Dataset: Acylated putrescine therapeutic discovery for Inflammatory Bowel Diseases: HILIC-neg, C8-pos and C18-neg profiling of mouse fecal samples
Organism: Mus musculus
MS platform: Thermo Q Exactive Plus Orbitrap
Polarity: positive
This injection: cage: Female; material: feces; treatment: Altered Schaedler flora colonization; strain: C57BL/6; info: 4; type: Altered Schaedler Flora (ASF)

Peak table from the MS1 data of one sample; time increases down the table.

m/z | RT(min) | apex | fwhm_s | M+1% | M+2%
733.602 | 9.03 | 1.9e5 | 3 | 29 | -
983.876 | 9.04 | 7.8e5 | 3 | 73 | 29
651.568 | 9.04 | 5.1e5 | 4 | - | -
618.506 | 9.04 | 4.8e5 | 5 | - | -
672.254 | 9.05 | 2.3e5 | 7 | - | -
699.414 | 9.06 | 3.9e5 | 3 | 83 | -
738.545 | 9.06 | 2.0e5 | 2 | - | -
366.140 | 9.07 | 2.5e5 | 4 | - | -
661.750 | 9.07 | 2.1e5 | 7 | - | -
565.568 | 9.07 | 9.6e5 | 4 | 43 | -
660.998 | 9.08 | 2.7e5 | 7 | - | -
790.560 | 9.08 | 7.8e5 | 8 | 48 | -
661.248 | 9.08 | 3.6e5 | 9 | - | -
836.617 | 9.08 | 3.5e5 | 7 | - | -
661.499 | 9.09 | 3.1e5 | 7 | - | -
616.444 | 9.10 | 5.9e5 | 4 | 21 | -
828.521 | 9.11 | 3.2e5 | 3 | 56 | 18
603.497 | 9.11 | 2.6e5 | 3 | 53 | -
875.653 | 9.11 | 2.3e5 | 8 | - | -
569.434 | 9.11 | 4.4e5 | 2 | 34 | -
834.598 | 9.11 | 4.3e5 | 3 | 63 | -
724.525 | 9.11 | 4.2e5 | 3 | 47 | -
766.574 | 9.11 | 3.3e5 | 3 | 40 | -
589.531 | 9.11 | 3.3e5 | 3 | - | -
796.622 | 9.11 | 2.8e5 | 6 | 53 | -
399.399 | 9.11 | 2.5e5 | 5 | 42 | -
598.541 | 9.11 | 2.1e5 | 3 | - | -
784.584 | 9.11 | 2.1e5 | 4 | 45 | -
475.415 | 9.12 | 9.8e5 | 4 | 42 | 8
531.478 | 9.12 | 2.8e5 | 4 | 39 | -
419.352 | 9.13 | 4.4e5 | 3 | 28 | -
770.570 | 9.13 | 1.1e6 | 4 | 47 | -
656.619 | 9.13 | 4.0e5 | 4 | 51 | -
665.511 | 9.13 | 3.2e5 | 3 | 50 | -
660.557 | 9.13 | 2.8e5 | 4 | 51 | -
578.531 | 9.13 | 2.5e5 | 4 | - | -
369.352 | 9.14 | 3.3e5 | 1 | - | -
490.426 | 9.14 | 2.5e5 | 1 | - | -
635.543 | 9.14 | 2.4e5 | 1 | - | -
752.561 | 9.14 | 6.1e5 | 4 | 43 | -
